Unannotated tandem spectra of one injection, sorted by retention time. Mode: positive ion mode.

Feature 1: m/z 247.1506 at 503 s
83.027 5
107.030 9
124.059 100
125.062 9
148.061 40
165.090 12

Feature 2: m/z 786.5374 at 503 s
105.039 14
122.068 17
124.059 100
125.062 11
439.198 6
495.264 39
496.267 9
551.326 45
552.331 16
607.391 43
608.394 20
609.397 6
663.456 26
664.456 15

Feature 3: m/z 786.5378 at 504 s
105.040 15
122.068 13
124.059 100
125.062 9
439.198 8
495.264 41
496.266 13
551.327 45
552.331 19
607.390 43
608.395 18
663.453 23
664.459 14

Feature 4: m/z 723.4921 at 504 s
495.263 12
551.327 13
607.391 10
663.455 6
685.438 100
686.441 35
687.444 5

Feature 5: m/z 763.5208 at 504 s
101.040 100
102.097 18
439.194 7
495.263 20
496.274 4
551.324 34
552.331 17
553.335 4
607.390 29
608.395 15
663.452 22
664.335 5
664.449 7

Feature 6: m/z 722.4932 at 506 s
495.263 15
496.266 4
551.327 15
552.330 6
607.390 11
608.394 5
663.456 6
685.437 100
686.440 33

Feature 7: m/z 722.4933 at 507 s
495.261 12
551.327 11
607.392 8
663.454 5
685.437 100
686.441 36

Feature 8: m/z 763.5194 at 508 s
100.081 7
101.040 100
102.097 11
495.264 23
496.260 5
551.332 13
552.328 7
607.392 20
663.455 14
664.336 5
664.458 8
666.326 6

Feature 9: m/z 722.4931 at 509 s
495.263 11
551.328 11
552.331 4
607.391 7
608.395 4
663.454 4
685.437 100
686.440 37

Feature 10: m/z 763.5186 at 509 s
101.040 100
102.096 21
495.258 24
496.267 7
497.264 6
551.323 31
552.335 5
607.386 17
608.398 15
663.443 11
664.318 5
664.459 13

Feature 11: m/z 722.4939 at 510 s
495.263 12
551.329 9
607.391 7
685.437 100
686.441 34

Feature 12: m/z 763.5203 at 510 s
101.040 100
102.044 8
102.097 21
103.043 5
439.193 5
495.261 21
496.271 5
551.326 21
607.389 6
608.403 8
663.454 11
761.539 5

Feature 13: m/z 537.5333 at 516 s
281.281 17
282.266 100
283.269 21
299.292 17
311.289 4

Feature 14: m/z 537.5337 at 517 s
281.281 16
282.265 100
283.269 24
299.292 12
300.294 5

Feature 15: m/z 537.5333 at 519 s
281.283 17
282.266 100
283.269 26
299.292 15

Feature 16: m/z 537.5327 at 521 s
281.281 15
282.266 100
283.269 23
299.293 14

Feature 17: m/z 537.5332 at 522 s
281.281 18
282.266 100
283.268 25
299.291 13
300.293 4

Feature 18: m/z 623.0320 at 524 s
247.916 4
269.923 5
287.936 5
290.919 5
291.924 6
331.942 11
351.950 10
371.959 5
373.956 5
393.964 22
413.971 13
415.966 11
455.985 17
457.973 4
475.988 21
477.984 36
540.004 100
541.009 6
558.015 31
559.021 5
623.033 87

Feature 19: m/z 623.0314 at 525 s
125.963 6
274.917 6
289.930 8
290.914 7
329.946 5
331.945 15
333.935 5
349.952 6
351.948 11
353.947 6
373.956 7
393.965 26
413.970 23
415.964 14
455.980 22
457.980 8
475.988 22
477.986 39
540.002 100
541.008 13
558.016 40
623.032 83

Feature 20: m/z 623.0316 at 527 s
167.981 6
269.920 5
289.929 10
290.920 6
291.924 5
329.948 5
331.945 13
351.948 12
353.944 4
391.964 4
393.962 25
411.972 4
413.971 14
415.966 13
455.983 19
457.978 8
475.988 23
477.985 38
540.005 100
541.006 10
558.012 28
623.032 96

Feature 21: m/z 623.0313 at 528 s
158.942 5
269.923 5
287.936 7
289.931 5
311.933 6
329.948 6
331.942 14
351.954 10
352.935 5
373.955 6
391.958 4
393.965 28
411.989 5
413.973 14
415.968 11
455.980 20
475.989 22
477.985 37
540.003 100
541.015 6
558.019 29
623.031 86

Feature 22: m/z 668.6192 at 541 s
158.944 6
226.933 13
283.250 73
284.251 17
311.283 100
312.287 21
435.314 4
668.617 21

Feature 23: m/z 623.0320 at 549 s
125.963 5
269.921 6
274.917 5
287.935 5
289.931 8
290.913 6
331.943 12
333.938 6
351.951 11
373.956 6
393.963 24
411.974 5
413.968 16
415.965 14
455.981 22
457.980 7
475.989 26
477.984 37
540.004 100
541.006 11
558.015 34
623.032 67

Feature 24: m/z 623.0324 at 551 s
125.965 5
245.921 5
269.922 6
289.928 10
291.927 5
329.945 6
331.943 15
351.950 8
353.945 5
393.963 24
395.958 5
413.971 12
415.965 13
455.981 25
457.975 6
475.989 21
477.986 37
478.985 5
540.004 100
541.003 7
558.015 28
623.032 72

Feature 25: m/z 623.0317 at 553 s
269.922 6
287.934 4
289.930 7
331.943 14
333.940 5
349.951 4
351.953 8
352.933 6
353.949 5
373.956 6
393.962 26
395.959 5
413.971 13
415.966 12
455.982 22
457.979 8
475.990 22
477.986 41
540.004 100
541.007 10
558.015 25
623.032 83

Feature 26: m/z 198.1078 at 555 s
91.022 100
92.023 10
98.029 5
154.049 11
156.151 5

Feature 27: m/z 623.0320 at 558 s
289.929 4
290.914 5
329.947 4
331.944 12
333.940 5
351.949 8
353.943 4
393.963 19
395.956 4
413.970 15
415.966 11
455.982 20
457.977 6
475.989 17
477.985 41
478.981 5
540.004 100
541.007 10
558.015 29
623.031 81

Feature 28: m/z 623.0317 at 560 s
289.930 7
290.913 6
291.929 5
309.939 4
331.942 11
351.950 10
353.947 6
393.963 22
395.960 4
413.971 16
415.963 13
455.981 20
457.978 5
475.989 20
477.984 38
540.004 100
541.006 9
558.014 32
559.019 4
623.032 86

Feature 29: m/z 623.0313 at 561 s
125.965 5
269.925 6
274.918 5
289.930 8
290.914 6
291.928 5
331.942 16
333.937 4
349.955 5
351.952 11
353.946 6
393.963 28
413.969 15
415.967 17
455.981 21
457.979 6
475.989 23
477.984 39
540.004 100
541.007 8
558.015 34
623.032 85

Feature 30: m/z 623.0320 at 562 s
274.919 4
287.934 6
289.930 8
290.915 5
329.946 4
331.942 16
333.940 5
351.951 11
353.947 5
373.956 5
393.962 26
395.958 5
413.971 15
415.968 15
455.982 19
457.980 8
475.989 23
477.986 40
540.005 100
541.006 9
558.015 36
623.032 86

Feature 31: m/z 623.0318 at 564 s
125.962 4
269.922 5
287.933 5
289.930 7
291.925 5
329.949 6
331.943 15
333.938 5
351.950 10
353.949 5
373.955 6
393.963 26
413.969 16
415.965 16
455.983 21
457.977 6
475.990 23
477.984 36
540.003 100
541.006 9
558.015 34
623.031 78

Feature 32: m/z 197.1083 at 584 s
70.029 17
70.922 12
72.902 33
90.916 13
98.029 20
98.943 20
111.954 11
114.919 20
116.943 7
124.083 15
124.989 13
132.931 100
141.111 7
142.929 20
150.944 87
153.041 10
154.049 40
155.950 20
168.956 13
169.111 15
173.964 17
197.108 10

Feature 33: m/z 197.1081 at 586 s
70.029 24
70.922 20
72.046 11
72.902 24
90.916 17
98.029 30
98.943 11
100.045 13
114.918 13
124.084 29
124.990 14
132.932 100
136.991 9
142.928 30
150.944 85
153.042 7
154.049 57
155.950 17
168.957 9
169.110 20
173.962 11
197.107 16

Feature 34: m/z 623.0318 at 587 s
269.922 5
287.934 5
289.930 7
290.915 5
291.925 5
329.946 5
331.943 14
333.939 5
351.951 10
353.945 5
393.963 26
395.959 5
413.970 14
415.966 14
455.982 20
457.978 6
475.989 22
477.985 38
540.003 100
541.006 9
558.015 31
623.032 76

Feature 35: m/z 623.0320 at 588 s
125.964 5
269.922 5
287.933 5
289.930 7
290.915 5
291.925 4
329.947 5
331.943 14
351.951 10
353.946 5
373.956 5
393.963 25
413.970 15
415.965 14
455.982 20
457.979 6
475.989 23
477.985 40
540.004 100
541.006 9
558.015 34
623.031 82

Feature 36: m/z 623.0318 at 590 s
269.923 5
287.934 4
289.930 8
290.914 5
291.926 5
329.946 5
331.944 14
351.949 9
353.945 5
373.956 4
393.963 25
395.959 4
413.970 16
415.965 14
455.981 20
457.980 7
475.989 23
477.985 37
540.003 100
541.006 9
558.015 33
623.031 82

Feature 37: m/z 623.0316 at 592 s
125.963 5
269.922 5
287.934 5
289.931 8
290.914 5
291.926 4
331.943 14
351.950 12
353.947 5
373.956 5
393.963 23
395.958 4
413.970 17
415.966 14
455.982 20
457.979 7
475.990 25
477.985 41
540.004 100
541.006 9
558.015 34
623.031 79

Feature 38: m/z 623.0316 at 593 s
269.922 5
287.935 6
289.931 8
290.913 5
291.926 5
329.948 5
331.944 16
333.939 5
351.951 10
353.946 5
373.957 5
393.964 26
413.970 18
415.966 15
455.983 21
457.979 7
475.989 25
477.985 40
540.004 100
541.007 9
558.015 34
623.031 76

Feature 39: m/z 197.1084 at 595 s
70.030 42
70.922 12
72.045 19
72.902 22
90.915 13
98.029 47
98.944 13
100.045 17
114.918 10
124.084 51
124.991 25
132.931 70
141.112 9
142.929 18
150.944 51
153.040 14
154.049 100
155.952 13
169.110 18
173.961 15
180.081 10
197.107 27

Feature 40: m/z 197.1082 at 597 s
70.029 50
70.922 16
72.045 18
72.902 25
98.027 39
98.944 13
100.045 14
114.918 8
124.084 37
124.990 17
132.931 65
136.993 9
141.115 7
142.927 18
150.944 61
153.042 21
154.049 100
155.005 10
155.950 10
168.956 12
169.110 31
197.108 33

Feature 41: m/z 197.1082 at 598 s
70.029 57
70.922 9
72.044 12
72.902 33
98.029 36
98.943 13
100.044 10
111.954 8
114.919 16
124.084 38
124.991 19
126.053 10
132.931 39
141.112 8
142.928 19
150.944 68
153.041 16
154.049 100
155.948 11
168.957 16
169.110 24
197.108 31

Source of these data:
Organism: Staphylococcus sp.
MS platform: impact HD
Material: culture extract of skin isolate
Medium: TSB
Extract: SPE HLB, 100% MeOH elution
Setting: human skin isolate
Dataset: Human Skin Microbiome Isolates
Tags: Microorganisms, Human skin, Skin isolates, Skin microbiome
